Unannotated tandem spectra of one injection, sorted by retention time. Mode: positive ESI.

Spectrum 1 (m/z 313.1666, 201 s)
m/z	Int.
296.2421	11
295.2017	100
281.2594	12
277.1805	14
271.0051	13
267.1502	15
255.1740	13
253.1746	26
249.2909	8
239.2015	13
225.1438	25
209.1383	8
195.2209	10
183.1549	16
181.0648	16
169.1357	9
137.1075	9
123.0088	9

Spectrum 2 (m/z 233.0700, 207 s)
m/z	Int.
215.1805	100
203.1039	4
201.1504	6
197.1802	5
191.2028	40
189.1556	29
177.1356	22
175.1246	26
173.1560	21
165.1004	4
159.1557	6
151.1923	6
149.1283	10
147.1435	7
137.0123	9
135.1469	7
123.1592	11
121.1179	8

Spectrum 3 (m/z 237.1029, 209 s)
m/z	Int.
220.2092	16
219.1434	100
218.2582	5
208.2147	4
201.2219	5
195.2150	8
194.1313	97
193.2043	5
191.2374	9
181.1792	5
179.1147	11
177.1954	13
173.1610	4
137.1541	6
123.1581	5

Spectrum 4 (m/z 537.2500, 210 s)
m/z	Int.
532.2648	4
479.1967	100
447.1710	52
423.1318	17
416.0394	6
401.2111	51
345.1448	12
345.0540	5
344.2914	6
300.0671	6
299.0602	7
282.0507	11
281.0511	8
221.0601	4
219.1754	5
216.0405	4
195.2495	4
158.9115	4

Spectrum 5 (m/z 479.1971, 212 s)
m/z	Int.
463.1892	3
462.1966	3
461.2099	10
448.1088	3
447.1370	100
423.0894	31
421.2485	4
419.2443	5
401.1729	80
391.1734	3

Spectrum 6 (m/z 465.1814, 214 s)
m/z	Int.
465.1782	3
433.1239	100
409.0659	58
387.1612	65
331.1294	4

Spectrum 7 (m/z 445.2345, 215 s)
m/z	Int.
437.0537	8
429.1289	62
428.2501	100
427.1345	93
415.1912	17
413.2007	10
409.2044	11
401.0119	27
389.1154	17
387.1931	21
385.1629	22
357.1823	11
327.0648	9
325.1703	10
313.2044	18
271.1713	25
253.1358	9
197.1799	9

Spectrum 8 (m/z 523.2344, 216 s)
m/z	Int.
506.2551	20
505.2572	27
504.6000	8
493.2735	5
487.2524	4
481.3788	4
467.1111	6
465.1627	100
464.5182	14
463.2343	19
449.3151	4
435.2568	7
424.8858	8
423.1533	4
409.2632	4
407.1886	4
405.1505	5
393.1956	5

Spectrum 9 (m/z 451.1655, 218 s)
m/z	Int.
433.1721	45
395.1234	100
387.1832	51
331.1609	4

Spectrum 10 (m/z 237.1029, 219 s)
m/z	Int.
220.1744	8
219.1504	100
209.2368	8
208.1895	4
201.2179	8
195.1385	9
194.0374	97
191.0764	9
181.1207	4
177.1693	9
175.1456	4
166.9681	4
151.1803	5
137.1052	5
123.0870	4
105.1342	3
104.1196	22

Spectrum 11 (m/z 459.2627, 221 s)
m/z	Int.
453.0896	18
450.8708	12
442.2724	62
441.1668	100
424.1666	13
423.0902	16
414.8130	24
403.2709	12
401.2601	37
399.1646	42
385.2503	19
371.2537	26
369.4344	14
329.2087	17
327.2883	18
269.0331	19
255.1483	20
239.1194	11

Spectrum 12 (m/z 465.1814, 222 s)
m/z	Int.
433.8636	3
433.1727	100
409.1323	46
387.1960	62
331.1729	3

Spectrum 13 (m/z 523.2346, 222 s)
m/z	Int.
506.2158	10
505.2989	12
504.6073	4
465.1223	100
463.2266	9

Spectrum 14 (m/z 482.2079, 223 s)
m/z	Int.
465.1973	100
464.4285	11

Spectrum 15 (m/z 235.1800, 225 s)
m/z	Int.
217.1780	17
151.1799	4
86.1141	100

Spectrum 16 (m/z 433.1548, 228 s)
m/z	Int.
377.0844	100
347.1044	5
321.0375	23

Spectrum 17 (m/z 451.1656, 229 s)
m/z	Int.
433.1158	45
395.0862	100
387.1580	51
331.1303	4

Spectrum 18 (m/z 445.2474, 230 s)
m/z	Int.
436.9699	11
429.1450	58
428.2732	98
427.2552	100
413.4569	9
410.2700	13
409.2967	13
399.4058	11
387.3108	18
385.1849	14
370.7982	11
341.1259	10
329.1635	9
327.2071	12
325.2356	7
313.3647	13
255.2168	9
191.0517	8

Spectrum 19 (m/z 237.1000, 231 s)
m/z	Int.
220.1773	9
219.1911	63
217.9535	6
209.2343	6
205.2578	4
194.1331	100
191.2051	8
179.1802	17
177.2245	8
175.1225	5
137.1509	7
109.1225	9
87.0968	54
86.0974	93

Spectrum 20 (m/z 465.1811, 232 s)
m/z	Int.
433.1772	100
409.1234	35
387.1997	63
331.1557	4

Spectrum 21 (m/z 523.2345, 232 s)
m/z	Int.
506.2419	5
505.3725	7
465.2508	100

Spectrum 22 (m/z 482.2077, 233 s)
m/z	Int.
465.2777	100
408.9548	4
404.1995	4

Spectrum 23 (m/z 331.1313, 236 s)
m/z	Int.
313.1768	4
275.0873	100
231.0382	42
227.0382	9
181.0013	6
174.9978	68
101.1315	4
83.0393	9

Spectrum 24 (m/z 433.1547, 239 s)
m/z	Int.
388.2024	9
387.1845	5
377.0832	100
347.0676	5
321.0122	20

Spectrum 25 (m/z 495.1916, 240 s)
m/z	Int.
495.1882	40
439.1080	100
369.1421	12

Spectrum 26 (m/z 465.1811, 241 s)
m/z	Int.
433.1086	100
409.0961	46
387.1620	63
331.1158	4

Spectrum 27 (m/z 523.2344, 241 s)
m/z	Int.
506.2585	12
505.2483	6
465.7775	4
465.1198	100
463.1596	9

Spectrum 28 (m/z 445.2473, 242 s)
m/z	Int.
429.1865	11
428.3163	100
427.2381	55
414.1236	4
409.2905	13
389.6925	5
385.3650	5
371.1973	4
341.2881	5
329.3985	7
321.3576	7
315.1481	4
313.2320	7
299.1685	4
285.1730	4
270.8673	5
263.2430	3
181.1728	6

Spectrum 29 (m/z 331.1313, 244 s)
m/z	Int.
331.1329	100
313.2114	5
275.0604	94
231.0878	43
227.0330	8
181.0126	7
174.9972	66
83.0648	10

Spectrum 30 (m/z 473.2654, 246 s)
m/z	Int.
467.3847	98
456.3741	17
455.2796	39
454.2643	8
437.3654	12
425.3024	14
417.1442	27
413.2913	15
410.2218	26
409.2141	100
373.8824	10
363.2311	10
353.2590	10
341.2012	8
335.2728	10
308.8972	13
267.1978	11
211.1266	10

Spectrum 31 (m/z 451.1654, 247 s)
m/z	Int.
433.1544	46
395.0599	100
387.1676	54
331.1347	4

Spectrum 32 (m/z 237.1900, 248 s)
m/z	Int.
237.1879	100
220.0769	4
194.0971	51
192.0821	5

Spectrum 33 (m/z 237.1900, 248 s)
m/z	Int.
87.1250	59
86.1281	100

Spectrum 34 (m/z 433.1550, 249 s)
m/z	Int.
377.0898	100
347.1036	5
321.0623	20

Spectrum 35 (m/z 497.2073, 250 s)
m/z	Int.
497.2021	4
479.1887	25
465.1735	58
447.1423	22
441.1197	8
440.1035	4
419.2026	100
401.2014	41
301.1519	3
197.0539	14

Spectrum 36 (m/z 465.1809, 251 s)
m/z	Int.
433.1194	100
409.1012	47
387.1781	63
331.1309	4

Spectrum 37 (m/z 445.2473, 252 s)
m/z	Int.
429.7449	9
429.0435	100
427.2689	54
417.4967	10
415.3563	12
413.1451	21
409.1765	11
389.1502	29
384.9768	9
384.3051	8
370.6504	15
342.2096	13
313.1307	18
283.2618	8
267.0833	10
202.9747	8
197.0197	24
167.1875	9

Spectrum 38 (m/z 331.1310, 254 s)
m/z	Int.
275.0280	100
231.0528	46
227.0551	10
181.0509	7
175.0132	72
101.0630	4
83.0802	11

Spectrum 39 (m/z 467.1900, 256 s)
m/z	Int.
467.1860	22
449.1774	6
435.1609	100
434.1582	14
433.1521	5
411.1255	13
389.2002	50
388.1972	7
379.0977	42
378.0956	20
377.0912	5
371.1900	14
333.1370	99
332.1349	44
331.1315	23
323.0347	6
181.0265	7
117.0103	7

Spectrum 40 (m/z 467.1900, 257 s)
m/z	Int.
435.1060	61
434.1550	100
433.2009	10
411.1113	16
410.1139	29
409.1234	7
389.1700	40
388.2147	65
387.1820	8
332.1303	3

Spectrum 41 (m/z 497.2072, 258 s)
m/z	Int.
479.1837	26
465.1835	57
447.1558	22
441.1230	5
419.2112	100
401.2076	42
197.0775	13

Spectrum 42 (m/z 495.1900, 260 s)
m/z	Int.
495.1956	28
439.8264	3
439.1262	100
369.2231	12

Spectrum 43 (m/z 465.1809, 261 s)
m/z	Int.
433.1297	100
409.0624	35
387.1606	66
331.1111	4

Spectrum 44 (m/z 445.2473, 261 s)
m/z	Int.
429.1096	100
428.4903	16
427.3965	40
417.1334	32
387.1785	25
385.0933	19
384.2413	9
337.3602	36
327.0883	28
313.2826	14
299.0944	26
264.7592	17
253.0307	7
244.1796	18
124.0930	10

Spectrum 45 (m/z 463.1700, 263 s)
m/z	Int.
463.1662	23
407.1032	100
351.0404	20
275.0089	10

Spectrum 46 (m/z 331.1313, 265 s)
m/z	Int.
275.0131	100
231.0455	45
227.0162	9
181.0310	7
174.9988	70
101.0957	5
83.0414	13

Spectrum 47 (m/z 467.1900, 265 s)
m/z	Int.
467.1868	17
449.1772	6
435.1609	100
434.1582	32
433.1544	7
411.1241	11
410.1226	6
389.2001	54
388.1981	19
387.1955	7
379.0978	30
378.0958	20
377.0934	7
371.1896	12
370.1869	5
333.1369	66
332.1348	49
331.1315	22

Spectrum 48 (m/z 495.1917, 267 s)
m/z	Int.
439.1008	100
369.1698	11

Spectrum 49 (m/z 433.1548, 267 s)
m/z	Int.
388.1484	3
377.0456	100
347.0525	6
321.0119	25

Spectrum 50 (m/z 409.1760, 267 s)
m/z	Int.
391.2485	3
377.0429	100
353.0655	6
352.0938	3
331.1535	67
245.1947	3

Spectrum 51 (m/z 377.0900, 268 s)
m/z	Int.
377.0864	87
347.0526	16
320.9882	100
241.0009	5
175.0002	3
147.0154	16
117.0148	5

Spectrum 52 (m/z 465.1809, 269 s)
m/z	Int.
433.8056	3
433.0863	100
409.0567	24
387.1702	64
331.1048	4

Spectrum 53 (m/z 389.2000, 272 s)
m/z	Int.
389.1990	10
333.1368	100
332.1351	29
277.0724	8
276.0720	3
233.0838	5
232.0814	3
231.0788	4
177.0199	7
176.0190	7
175.0154	11

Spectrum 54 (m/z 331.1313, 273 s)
m/z	Int.
275.0816	100
231.0708	41
227.0585	8
181.0609	8
175.0398	70
83.0538	10

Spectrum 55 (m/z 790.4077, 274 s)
m/z	Int.
781.8235	10
773.4976	100
772.1969	6
747.3013	7
741.5915	6
716.5281	12
685.6386	5
616.4258	6
610.2867	10
597.2261	9
579.3829	8
488.3319	16
407.4620	6
404.1783	12
403.0210	8
387.2909	11
329.1825	7
223.1780	9

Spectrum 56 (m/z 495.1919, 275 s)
m/z	Int.
440.1415	4
439.1657	100
369.2276	10

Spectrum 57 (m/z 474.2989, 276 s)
m/z	Int.
467.6763	10
458.4065	5
457.2944	28
456.2840	15
439.2303	20
400.2602	5
397.2347	4
395.3471	4
388.1086	4
387.1875	100
386.3519	4
383.3688	3
307.1346	4
268.9272	4
210.0931	3

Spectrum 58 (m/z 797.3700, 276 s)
m/z	Int.
411.1823	74
410.1797	100
409.1764	73

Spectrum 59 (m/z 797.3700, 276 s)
m/z	Int.
411.1438	71
410.1983	100
409.2369	72

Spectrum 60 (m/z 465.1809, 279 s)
m/z	Int.
447.2064	11
433.1691	91
415.1934	17
409.1044	24
387.1971	100
369.2591	16
181.1890	4

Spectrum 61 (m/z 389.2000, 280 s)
m/z	Int.
389.1996	8
333.1371	100
332.1347	31
331.1222	4
277.0733	7
276.0734	4
233.0847	5
232.0828	5
177.0205	7
176.0195	7
175.0158	11

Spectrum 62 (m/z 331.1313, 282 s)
m/z	Int.
313.2158	3
275.0556	100
231.0749	39
227.0986	7
181.0067	5
175.0286	71
101.1282	4
83.0843	12

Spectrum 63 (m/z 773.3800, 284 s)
m/z	Int.
765.1819	5
756.7076	5
755.2032	13
743.3591	5
732.2834	4
715.3082	4
713.4236	13
687.4683	4
675.4238	7
661.2281	4
643.4176	6
583.2027	6
567.1830	8
527.3253	5
425.1960	4
389.2404	5
387.1507	100
331.1371	27

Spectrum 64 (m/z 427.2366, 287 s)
m/z	Int.
410.3449	39
409.2516	100
395.1306	10
391.2809	11
381.3943	16
369.2824	17
367.2561	46
353.2455	14
339.2735	25
315.2242	89
297.1687	15
295.1770	31
269.3045	33
267.1875	11
237.2427	11
209.1135	15
185.1432	52
183.0983	10

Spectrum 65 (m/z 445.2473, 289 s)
m/z	Int.
429.2588	88
428.3307	52
427.2734	80
426.1797	17
413.4071	12
409.2775	13
401.3820	16
389.1403	100
387.1618	23
385.2462	51
383.3619	12
371.2709	16
333.2456	11
315.1853	15
313.2398	19
297.1512	11
269.2279	10
255.1306	20

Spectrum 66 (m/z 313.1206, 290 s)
m/z	Int.
313.1194	28
295.1109	9
283.1557	4
257.0216	100
227.1081	8
175.0002	25
83.0599	62

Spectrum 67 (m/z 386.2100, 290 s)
m/z	Int.
369.2594	100
368.1213	23
354.2223	6
351.2902	11
342.3468	4
331.1778	28
325.8826	4
149.1805	4

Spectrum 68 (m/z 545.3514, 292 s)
m/z	Int.
528.2751	44
527.2789	100
510.4557	13
503.2403	37
501.3923	17
489.2005	42
487.2801	31
486.2119	14
485.2696	51
463.2358	18
457.2488	18
427.3900	13
425.2867	14
415.3054	33
413.2622	27
385.2157	19
355.2937	20
313.0103	16

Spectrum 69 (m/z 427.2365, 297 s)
m/z	Int.
410.3043	52
409.2004	100
381.1989	13
371.1728	11
369.2211	11
367.1004	37
353.1766	11
339.1462	18
334.2900	15
315.1626	84
297.2254	18
295.1740	21
281.1056	9
269.1319	35
253.1884	12
203.1562	13
185.1441	51
159.1371	16

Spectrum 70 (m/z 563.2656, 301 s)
m/z	Int.
545.3604	23
544.6791	6
531.1865	5
527.2762	3
519.2131	4
507.1446	100
506.2340	7
505.2014	13
503.2905	10
489.2021	3
433.2575	5
365.2063	5
356.9957	5

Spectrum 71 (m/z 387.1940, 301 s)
m/z	Int.
331.0983	100
285.1115	18
229.0636	15

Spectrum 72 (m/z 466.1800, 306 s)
m/z	Int.
449.1714	41
448.3378	100
433.1229	3
184.0467	25
104.0858	14

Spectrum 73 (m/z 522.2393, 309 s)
m/z	Int.
513.8981	33
505.3422	59
504.5183	37
503.7163	8
487.3936	9
486.4643	5
478.2216	7
466.2354	11
464.3297	15
463.3534	9
462.3060	11
449.1855	100
448.5011	5
422.4105	12
409.0761	6
380.3385	5
304.2739	15
303.2951	14

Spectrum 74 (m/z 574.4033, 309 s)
m/z	Int.
565.9724	24
565.2859	41
557.3770	100
556.3510	41
539.3503	52
538.5374	29
529.5870	17
517.2460	26
516.3638	14
515.1613	40
514.1640	16
511.2686	15
507.4497	45
488.5230	18
487.2323	24
441.2025	15
195.1243	11
184.1293	18

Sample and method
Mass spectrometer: LTQ Velos ETD
Study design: Cerebrospinal fluid from patients with undiagnosed diseases, their relatives and a reference population of people with no known metabolic disease was analysed by lipidomics and metabolomics. Each patient is compared against the reference population to find outlying metabolites and lipids.
Run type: pooled QC
Method: LC-MS/MS lipidomics, positive mode
Dataset: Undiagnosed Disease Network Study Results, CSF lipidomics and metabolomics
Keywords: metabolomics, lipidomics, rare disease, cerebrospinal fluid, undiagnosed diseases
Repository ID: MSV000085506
